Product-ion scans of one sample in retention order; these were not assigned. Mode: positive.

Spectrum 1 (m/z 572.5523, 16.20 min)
121.1248[39]; 123.1306[48]; 135.1402[94]; 136.1068[54]; 137.0553[55]
151.1518[41]; 153.1783[31]; 158.2071[37]; 163.1372[31]; 164.1696[26]
172.2238[36]; 208.2541[30]; 225.2195[420]; 226.2360[322]; 227.2613[32]
254.3059[156]; 255.3145[192]; 272.3117[735]; 274.3030[94]; 328.3778[111]
329.3662[158]; 497.5668[169]; 498.5333[43]; 515.6015[44]; 572.5586[999]

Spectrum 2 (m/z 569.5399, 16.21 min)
121.1485[39]; 123.1094[52]; 125.1291[21]; 135.0941[85]; 137.1000[45]
144.1596[16]; 149.0916[65]; 150.1241[13]; 151.1341[33]; 153.1072[34]
158.1899[34]; 163.1375[24]; 165.1480[13]; 172.2036[29]; 177.2007[15]
207.2263[41]; 212.2252[12]; 225.1976[425]; 226.2286[12]; 253.2956[13]
254.3029[218]; 272.3290[999]; 283.2911[17]; 299.3401[13]; 310.3248[13]
328.3725[131]; 496.5647[119]; 514.6039[29]

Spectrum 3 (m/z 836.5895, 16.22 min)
184.1389[69]; 282.0199[31]; 357.1343[37]; 387.3975[31]; 493.4861[122]
494.5396[66]; 510.7056[31]; 512.5208[31]; 515.8474[37]; 541.8381[36]
548.2972[29]; 593.4456[28]; 651.5684[999]; 653.4494[53]; 697.8904[27]
698.7088[31]; 699.5421[44]; 727.0997[41]; 735.4474[28]; 760.6340[45]
776.6336[116]; 777.7281[234]; 778.6230[414]; 801.8099[95]; 804.6602[184]
809.9162[33]; 818.7926[658]; 819.6399[59]

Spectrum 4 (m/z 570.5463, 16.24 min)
121.0830[36]; 123.0584[41]; 125.1497[22]; 135.0779[77]; 137.0484[42]
144.1299[15]; 149.1328[54]; 150.0942[21]; 151.1129[30]; 153.0739[18]
158.1861[24]; 163.1248[31]; 172.1998[32]; 207.1541[46]; 225.1803[358]
226.1968[72]; 254.2456[197]; 271.3044[16]; 272.2751[999]; 273.2462[188]
283.2637[15]; 310.3142[18]; 328.2955[154]; 329.3476[24]; 496.5123[73]
497.5564[48]; 514.4637[21]

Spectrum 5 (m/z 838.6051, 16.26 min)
184.1201[22]; 460.3625[20]; 504.2997[26]; 540.1974[18]; 549.2512[33]
554.4142[20]; 556.1948[43]; 596.2596[22]; 624.7970[23]; 625.6892[37]
653.6174[80]; 664.0509[16]; 698.5346[94]; 737.7740[22]; 756.7502[59]
761.5421[19]; 777.9167[19]; 778.8235[28]; 779.7861[136]; 780.5725[569]
781.5735[26]; 791.8391[26]; 796.8501[21]; 798.1129[21]; 802.5621[999]
803.6934[92]; 806.4557[43]; 820.6638[55]

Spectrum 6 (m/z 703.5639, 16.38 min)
184.0092[999]; 185.0090[307]; 186.0110[106]; 684.5177[35]; 685.5318[122]

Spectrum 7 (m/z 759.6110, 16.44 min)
184.0183[999]; 184.8996[74]; 299.0881[126]; 380.2371[66]; 429.1962[119]
430.1936[107]; 433.2393[113]; 494.5420[65]; 502.3914[132]; 523.3719[116]
576.3102[934]; 577.1775[108]; 597.8320[256]; 609.4754[148]; 620.3219[300]
621.2930[174]; 683.5455[70]; 685.7645[66]; 700.5349[947]; 701.5527[694]
716.0330[92]; 716.9129[83]; 723.4723[249]; 724.6497[297]; 728.3433[72]
730.5869[118]; 741.7509[365]; 742.7630[206]

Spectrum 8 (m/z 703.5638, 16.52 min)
184.0468[999]; 185.0105[311]; 186.0505[139]; 684.6671[21]; 685.5818[158]

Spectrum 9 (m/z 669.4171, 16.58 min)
211.2476[10]; 240.0909[13]; 297.3346[11]; 304.1024[12]; 311.2775[17]
325.2613[12]; 332.2779[17]; 333.2513[15]; 345.1630[14]; 441.3119[13]
453.3555[20]; 523.3492[22]; 526.3718[14]; 541.9944[11]; 544.6166[65]
545.5328[56]; 609.3089[26]; 611.3565[999]; 612.1739[21]; 625.6126[13]
634.6702[28]; 651.5222[42]; 654.5012[21]; 660.0253[22]; 660.9113[25]

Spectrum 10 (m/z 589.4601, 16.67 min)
197.0846[16]; 203.9999[16]; 234.1649[18]; 235.2000[18]; 249.2436[29]
253.2751[23]; 261.2253[34]; 263.2472[30]; 277.2075[29]; 295.2948[15]
308.2574[26]; 327.3453[16]; 346.2019[18]; 473.9618[26]; 497.5038[25]
504.0072[14]; 513.5541[16]; 515.2606[30]; 517.4019[25]; 529.4964[51]
531.3647[999]; 544.2733[33]; 547.1949[17]; 554.5779[16]; 568.4471[14]
570.6152[34]; 571.5068[95]; 572.5461[32]

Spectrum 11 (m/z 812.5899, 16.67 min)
116.1319[35]; 138.9826[37]; 142.0332[40]; 146.9818[112]; 162.9559[51]
184.0733[999]; 280.9705[40]; 295.0633[43]; 301.8210[42]; 310.8581[37]
312.0886[41]; 469.0851[41]; 480.2808[40]; 483.8415[44]; 627.5331[123]

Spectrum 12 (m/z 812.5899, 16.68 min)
184.0960[17]; 558.2958[18]; 627.4951[144]; 629.4987[22]; 727.4811[41]
730.5959[13]; 752.6092[50]; 753.5521[170]; 754.5516[999]; 776.5315[14]

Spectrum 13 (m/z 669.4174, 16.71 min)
311.3593[29]; 333.2831[60]; 409.1053[79]; 411.2572[83]; 425.6654[40]
438.3845[32]; 481.3028[108]; 488.5050[46]; 492.4970[26]; 525.2175[48]
531.3887[185]; 533.5347[37]; 538.5128[113]; 540.3719[14]; 543.7018[24]
552.8589[19]; 575.6641[22]; 584.1680[44]; 587.2199[64]; 607.2655[72]
611.3770[999]; 623.5552[22]; 630.6738[41]; 634.7076[61]; 639.5991[75]
642.4312[34]; 651.1824[98]; 652.2862[22]

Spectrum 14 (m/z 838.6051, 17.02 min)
102.9995[30]; 145.8728[31]; 146.9817[730]; 184.0737[179]; 186.1754[30]
208.8780[39]; 318.3263[33]; 320.6581[35]; 420.7902[34]; 423.7410[34]
465.5366[40]; 523.5292[33]; 548.4733[287]; 569.4501[132]; 570.4568[999]
642.8356[38]; 660.1547[38]; 693.4433[54]; 694.4485[685]; 753.5240[410]
821.2436[33]

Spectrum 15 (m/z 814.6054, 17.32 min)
141.8644[48]; 146.9818[445]; 184.0734[781]; 204.8114[50]; 365.9186[49]
383.4063[59]; 465.8351[85]; 559.7368[58]; 609.4843[165]; 626.1684[61]
626.7637[48]; 631.4691[999]; 647.8121[55]; 755.4628[143]; 807.6792[64]

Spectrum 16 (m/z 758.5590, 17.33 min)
184.0652[999]; 185.0698[270]; 186.0573[108]; 495.4606[12]

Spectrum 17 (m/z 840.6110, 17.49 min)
184.0655[88]; 528.3830[12]; 603.5546[31]; 627.6362[52]; 655.6801[48]
742.8076[12]; 744.7690[19]; 780.7399[29]; 781.5875[307]; 782.6337[999]
796.6890[48]; 802.6198[344]; 803.5908[127]

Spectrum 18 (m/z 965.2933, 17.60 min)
703.6943[126]; 781.6582[290]; 782.6393[152]; 802.5443[924]; 803.5373[644]
806.7636[149]; 810.6196[194]; 828.5535[145]; 829.7015[341]; 833.6479[368]
834.6265[118]; 860.7985[160]; 864.1957[118]; 877.6744[129]; 879.6014[999]
880.6434[705]; 882.8015[283]; 883.6166[129]; 890.5204[130]; 904.7170[135]
906.0701[158]; 907.6709[205]; 915.8109[106]; 931.5734[119]; 933.7323[104]
934.7904[101]; 946.8750[234]; 947.7789[126]

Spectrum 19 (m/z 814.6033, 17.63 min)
184.0907[15]; 502.3469[13]; 544.4374[12]; 627.5709[117]; 628.5946[180]
629.5699[999]; 673.5535[94]; 674.5403[10]; 754.5070[15]; 755.5991[21]
756.5909[699]

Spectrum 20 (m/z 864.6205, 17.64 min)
394.1090[15]; 478.4280[11]; 502.3455[103]; 538.4216[10]; 560.2916[11]
584.4465[20]; 604.6659[15]; 679.6179[50]; 681.6611[23]; 745.6332[33]
763.7272[10]; 777.7880[11]; 778.5503[34]; 779.5554[661]; 782.5035[21]
804.5191[619]; 805.6022[102]; 806.5541[999]; 808.0118[16]; 832.3328[29]
847.5748[18]; 864.6121[104]

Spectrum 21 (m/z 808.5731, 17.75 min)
184.0599[999]; 185.0528[187]; 186.0891[29]; 624.6410[21]; 747.5445[34]
748.6289[154]; 749.5589[52]

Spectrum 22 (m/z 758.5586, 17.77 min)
184.0477[999]; 185.0648[281]; 186.0701[114]

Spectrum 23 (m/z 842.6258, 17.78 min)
478.2657[12]; 501.3781[12]; 502.3427[26]; 518.3558[48]; 538.0538[13]
600.6840[26]; 656.6099[31]; 659.4100[13]; 735.4525[18]; 745.5806[13]
755.5746[13]; 757.8022[24]; 759.3293[15]; 771.5654[42]; 779.4585[20]
781.2221[16]; 782.4589[71]; 783.6215[162]; 784.5801[999]; 785.2144[46]
785.8152[21]; 790.6216[12]; 804.5973[520]; 805.6297[185]; 806.5669[11]
820.8914[20]; 824.4254[19]

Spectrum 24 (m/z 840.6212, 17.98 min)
184.1622[31]; 436.4343[23]; 464.3110[29]; 500.4875[45]; 502.4384[34]
539.9391[29]; 544.2599[29]; 556.3278[84]; 560.2765[83]; 584.3774[28]
653.6141[53]; 654.6217[35]; 655.5739[554]; 657.5344[30]; 669.6981[29]
712.1473[48]; 742.6259[34]; 755.4616[38]; 766.6876[35]; 778.5848[33]
780.5558[54]; 781.5136[303]; 782.5579[999]; 783.4422[35]; 808.6818[50]
823.6183[76]; 829.6904[27]; 835.4948[32]

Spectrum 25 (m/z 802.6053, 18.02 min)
90.9547[59]; 146.9819[345]; 184.0731[999]; 185.0768[76]; 204.9987[64]
230.8425[76]; 345.2370[56]; 355.3738[65]; 369.9597[81]; 374.1705[61]
402.3894[56]; 402.4243[59]; 445.2200[128]; 542.5137[71]; 613.4003[63]
619.4691[680]; 670.8348[75]; 683.4383[75]; 694.1212[70]; 720.4697[80]
743.4734[76]

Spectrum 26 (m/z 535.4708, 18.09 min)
111.1281[40]; 119.0980[13]; 121.0849[129]; 123.1533[150]; 135.1696[190]
137.1428[65]; 139.1501[29]; 149.0999[79]; 151.1645[61]; 165.1336[39]
179.2229[31]; 191.1659[216]; 193.1475[17]; 209.1692[999]; 210.2234[15]
229.2216[19]; 235.2675[122]; 247.2566[17]; 253.1900[660]; 265.2299[116]
267.3086[24]; 271.3159[18]; 283.3544[21]; 309.3234[20]; 311.3388[28]
461.4535[137]; 517.5566[34]; 519.1520[15]

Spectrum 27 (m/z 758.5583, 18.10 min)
184.0827[999]; 185.0863[302]; 186.0754[119]; 497.3607[14]; 501.4664[12]
634.5859[14]; 758.5689[19]

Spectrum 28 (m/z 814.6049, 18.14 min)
184.0419[45]; 627.5332[74]; 628.6142[173]; 629.6017[999]; 630.3568[11]
673.4895[31]; 754.5527[34]; 755.6364[120]; 756.5840[973]; 784.9271[16]
796.6216[12]

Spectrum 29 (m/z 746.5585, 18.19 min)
184.0918[999]; 185.0890[242]; 186.0853[101]; 362.2535[155]; 385.2820[69]
388.3648[12]; 605.7305[11]; 611.3948[16]; 621.5383[27]; 622.5782[356]
687.5692[22]; 728.7423[61]

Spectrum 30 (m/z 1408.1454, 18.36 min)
367.2437[19]; 685.6255[21]; 686.6393[35]; 703.6216[891]; 704.6309[999]
705.6437[212]; 717.6674[35]; 718.6587[37]; 719.7123[11]; 885.4465[12]
886.7452[547]; 887.7185[841]; 888.7135[209]

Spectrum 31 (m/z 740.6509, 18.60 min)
184.0556[999]; 185.0529[250]; 186.0662[88]; 599.4725[39]; 710.7992[24]
721.9373[13]; 722.7677[138]

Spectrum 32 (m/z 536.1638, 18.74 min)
147.0657[105]; 149.0449[610]; 167.0554[116]; 207.0320[11]; 221.0845[160]
223.0638[109]; 225.0429[57]; 239.0950[51]; 281.0510[999]; 283.0304[12]
299.0616[914]; 326.9659[117]; 341.0179[154]; 344.9763[263]; 355.0701[32]
359.0284[134]; 399.0051[16]; 415.0366[498]; 503.1084[16]

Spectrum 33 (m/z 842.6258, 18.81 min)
184.2225[45]; 605.6425[13]; 657.7286[65]; 783.6808[136]; 784.5984[999]
804.6725[184]; 805.7955[27]; 806.6061[10]; 824.6797[14]

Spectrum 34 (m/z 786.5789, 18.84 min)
124.9998[43]; 127.0041[15]; 184.0731[999]; 185.0768[405]; 186.0775[383]
187.0810[76]

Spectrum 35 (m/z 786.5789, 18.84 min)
184.0254[999]; 185.0289[442]; 186.0250[430]; 187.0294[71]; 188.1342[16]
497.5651[14]; 499.4603[11]; 645.5652[48]; 743.5374[43]

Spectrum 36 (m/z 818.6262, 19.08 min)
184.0382[626]; 532.6007[18]; 605.4812[16]; 656.6696[26]; 677.6384[23]
688.5648[13]; 759.8597[211]; 760.5756[999]; 761.4201[18]; 780.7166[40]
800.6762[14]

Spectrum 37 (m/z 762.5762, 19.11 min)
98.9836[12]; 124.9998[44]; 127.0043[16]; 184.0732[999]; 185.0768[408]
186.0777[429]; 187.0811[94]; 188.0817[19]

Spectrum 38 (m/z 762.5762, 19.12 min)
184.0751[999]; 185.0598[525]; 186.0803[575]; 187.0564[142]; 188.1034[30]
499.3639[27]; 504.6633[13]

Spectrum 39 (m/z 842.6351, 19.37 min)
184.0527[25]; 657.7814[35]; 659.6324[108]; 783.5436[945]; 784.6262[999]
785.2620[37]; 807.6853[19]

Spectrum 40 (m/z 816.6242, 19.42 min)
184.1024[999]; 184.9902[23]; 504.4714[11]; 506.3759[25]; 550.3959[177]
631.6327[188]; 675.0762[24]; 675.7086[23]; 757.6492[47]; 758.6599[229]
775.6971[11]

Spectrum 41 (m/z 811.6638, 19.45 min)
184.0460[120]; 185.0639[20]; 207.9319[32]; 605.5938[22]; 627.6301[216]
714.5623[12]; 725.5844[32]; 753.6236[136]; 754.6484[999]

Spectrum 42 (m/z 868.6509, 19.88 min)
184.0999[36]; 683.6727[40]; 685.4182[13]; 796.5604[15]; 808.4682[72]
809.5740[118]; 810.5673[999]; 832.7040[11]

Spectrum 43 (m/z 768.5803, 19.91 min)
184.0638[999]; 185.0608[236]; 186.0339[89]; 481.3566[23]; 482.3978[13]
526.3811[26]; 527.3687[85]; 528.4036[48]; 585.6326[12]; 587.6147[26]
606.7309[10]; 625.5154[16]; 626.5524[35]; 627.5563[223]; 709.5164[66]
710.5906[17]

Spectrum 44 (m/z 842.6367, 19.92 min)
183.9724[53]; 308.1809[12]; 458.3776[46]; 636.6385[10]; 656.5474[14]
657.5511[108]; 672.0062[30]; 678.8953[11]; 689.3952[21]; 701.5718[10]
782.7731[36]; 783.5565[228]; 784.6633[999]; 785.2771[11]; 794.9269[16]
811.9957[11]; 819.7175[15]; 825.4968[15]

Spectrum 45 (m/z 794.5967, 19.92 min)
184.0889[999]; 185.0958[181]; 186.1262[42]; 507.4106[16]; 526.3450[24]
527.3656[49]; 528.3506[22]; 552.4678[10]; 553.3848[26]; 554.3214[12]
611.5429[47]; 613.7972[11]; 735.5623[211]

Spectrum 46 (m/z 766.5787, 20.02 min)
184.0504[357]; 480.3815[12]; 526.3358[40]; 586.5845[15]; 625.5641[999]
705.6814[21]; 706.5435[221]; 707.5419[135]

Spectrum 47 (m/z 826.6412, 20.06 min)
168.0199[13]; 184.0802[189]; 186.0984[28]; 226.0501[19]; 496.3077[14]
521.2697[72]; 570.5201[55]; 572.1019[12]; 605.3795[11]; 627.7404[20]
629.6747[30]; 641.6700[83]; 702.7161[50]; 729.4357[17]; 766.3940[58]
767.6230[422]; 768.6351[999]; 777.6154[90]; 783.3716[23]; 784.5571[35]
797.5972[24]; 808.6638[18]

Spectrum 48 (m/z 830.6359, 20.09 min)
184.1838[44]; 423.2674[20]; 504.3922[100]; 526.3941[12]; 576.4547[11]
647.5742[147]; 696.0884[14]; 770.9564[82]; 771.6095[964]; 772.6812[999]
773.8636[24]; 790.6821[51]; 794.6380[32]; 795.7761[11]; 812.7133[10]

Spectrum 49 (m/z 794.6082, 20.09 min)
184.0833[999]; 184.9938[34]; 508.4185[15]; 611.5710[161]; 735.5086[838]

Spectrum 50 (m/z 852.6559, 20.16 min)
250.0748[13]; 311.3331[21]; 464.3766[11]; 492.4267[25]; 524.6259[12]
586.4351[12]; 667.6158[17]; 669.5926[70]; 711.5871[46]; 735.6122[18]
749.5347[27]; 750.7498[11]; 764.5632[19]; 765.2895[11]; 767.9047[31]
770.3381[11]; 781.6468[13]; 792.6400[160]; 794.5200[999]; 795.6645[57]
817.8712[39]; 823.3530[18]; 834.6456[139]

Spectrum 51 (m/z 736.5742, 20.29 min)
124.9998[36]; 184.0732[999]; 185.0769[241]; 186.0776[103]

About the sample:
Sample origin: Homo sapiens
Acquired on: LTQ Velos ETD
Sample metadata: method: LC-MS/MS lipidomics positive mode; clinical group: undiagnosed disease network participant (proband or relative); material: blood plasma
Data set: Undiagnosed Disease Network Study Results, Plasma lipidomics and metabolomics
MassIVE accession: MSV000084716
